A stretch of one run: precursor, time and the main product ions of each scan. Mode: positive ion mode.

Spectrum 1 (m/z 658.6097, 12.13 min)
m_z = np.array([261.135, 658.611])
h = np.array([5, 999])

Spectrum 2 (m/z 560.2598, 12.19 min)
m_z = np.array([142.926, 158.963, 218.927, 221.914, 226.954, 289.905, 422.238, 558.161, 558.247, 560.260])
h = np.array([14, 22, 9, 29, 27, 19, 9, 11, 109, 999])

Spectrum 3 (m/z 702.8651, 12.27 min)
m_z = np.array([158.964, 184.073, 185.077, 226.952, 362.931])
h = np.array([125, 999, 61, 422, 40])

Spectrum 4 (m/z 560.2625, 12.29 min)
m_z = np.array([158.963, 200.954, 216.928, 221.922, 226.954, 289.900, 352.915, 542.218, 558.243, 560.262])
h = np.array([13, 28, 8, 9, 13, 7, 6, 8, 21, 999])

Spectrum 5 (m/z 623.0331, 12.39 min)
m_z = np.array([331.953, 393.968, 413.978, 455.996, 475.994, 477.991, 540.006, 541.009, 558.024, 623.034])
h = np.array([167, 240, 156, 182, 253, 343, 870, 130, 318, 999])

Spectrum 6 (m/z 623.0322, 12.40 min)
m_z = np.array([393.968, 413.980, 415.971, 455.986, 475.992, 477.990, 540.004, 541.008, 558.017, 623.032])
h = np.array([270, 134, 106, 224, 186, 383, 999, 133, 271, 849])

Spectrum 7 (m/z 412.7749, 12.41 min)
m_z = np.array([124.999, 163.016, 184.070, 319.189, 337.202, 338.201, 339.217, 355.208, 357.231, 359.245])
h = np.array([78, 97, 71, 175, 999, 159, 155, 82, 61, 97])

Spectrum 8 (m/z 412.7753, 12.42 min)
m_z = np.array([163.015, 216.978, 319.198, 337.203, 338.164, 338.210, 339.211, 355.213, 357.229, 359.245])
h = np.array([73, 61, 128, 999, 73, 223, 113, 151, 65, 68])

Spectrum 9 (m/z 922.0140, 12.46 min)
m_z = np.array([179.160, 301.131, 361.059, 631.467, 644.011, 737.931, 762.764, 789.976, 817.010, 922.013])
h = np.array([37, 82, 46, 30, 34, 31, 29, 34, 30, 999])

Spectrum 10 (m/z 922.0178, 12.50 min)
m_z = np.array([120.084, 135.004, 184.078, 294.126, 301.137, 302.137, 396.688, 421.143, 788.247, 922.021])
h = np.array([44, 34, 84, 34, 165, 36, 33, 31, 39, 999])

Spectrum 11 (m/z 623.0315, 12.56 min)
m_z = np.array([331.952, 393.971, 413.976, 415.972, 455.988, 475.992, 477.990, 540.007, 558.018, 623.033])
h = np.array([151, 251, 145, 144, 217, 262, 354, 999, 325, 934])

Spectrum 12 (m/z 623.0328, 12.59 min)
m_z = np.array([331.954, 393.971, 413.978, 415.973, 455.986, 475.995, 477.989, 540.005, 558.018, 623.032])
h = np.array([146, 255, 146, 157, 210, 254, 397, 999, 327, 819])

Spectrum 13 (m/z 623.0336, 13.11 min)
m_z = np.array([393.970, 413.977, 415.974, 455.988, 475.995, 477.989, 540.006, 541.010, 558.016, 623.032])
h = np.array([222, 162, 135, 200, 208, 398, 999, 149, 335, 929])

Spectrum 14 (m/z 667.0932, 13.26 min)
m_z = np.array([476.005, 540.002, 622.032, 623.041, 624.033])
h = np.array([42, 125, 999, 183, 55])

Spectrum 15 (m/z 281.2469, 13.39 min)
m_z = np.array([96.085, 107.071, 109.105, 121.030, 149.024, 150.032, 150.978, 151.017, 221.914, 279.093])
h = np.array([60, 59, 54, 147, 999, 174, 56, 72, 58, 88])

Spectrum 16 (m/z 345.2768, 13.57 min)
m_z = np.array([133.101, 152.049, 153.056, 168.051, 215.023, 229.097, 233.035, 251.046, 327.079, 328.081])
h = np.array([66, 83, 141, 78, 106, 113, 274, 140, 999, 250])

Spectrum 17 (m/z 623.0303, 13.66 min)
m_z = np.array([331.953, 393.971, 413.977, 415.974, 455.987, 475.993, 477.990, 540.007, 558.018, 623.033])
h = np.array([150, 238, 170, 155, 198, 242, 375, 999, 363, 896])

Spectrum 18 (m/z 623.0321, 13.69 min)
m_z = np.array([331.953, 393.969, 413.979, 415.974, 455.988, 475.994, 477.991, 540.007, 558.018, 623.031])
h = np.array([124, 229, 159, 137, 216, 202, 388, 999, 334, 901])

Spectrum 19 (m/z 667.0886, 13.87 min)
m_z = np.array([477.980, 539.890, 539.998, 621.933, 622.025, 623.031])
h = np.array([83, 44, 98, 190, 999, 218])

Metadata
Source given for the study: animalia
Instrument: maXis
Preparation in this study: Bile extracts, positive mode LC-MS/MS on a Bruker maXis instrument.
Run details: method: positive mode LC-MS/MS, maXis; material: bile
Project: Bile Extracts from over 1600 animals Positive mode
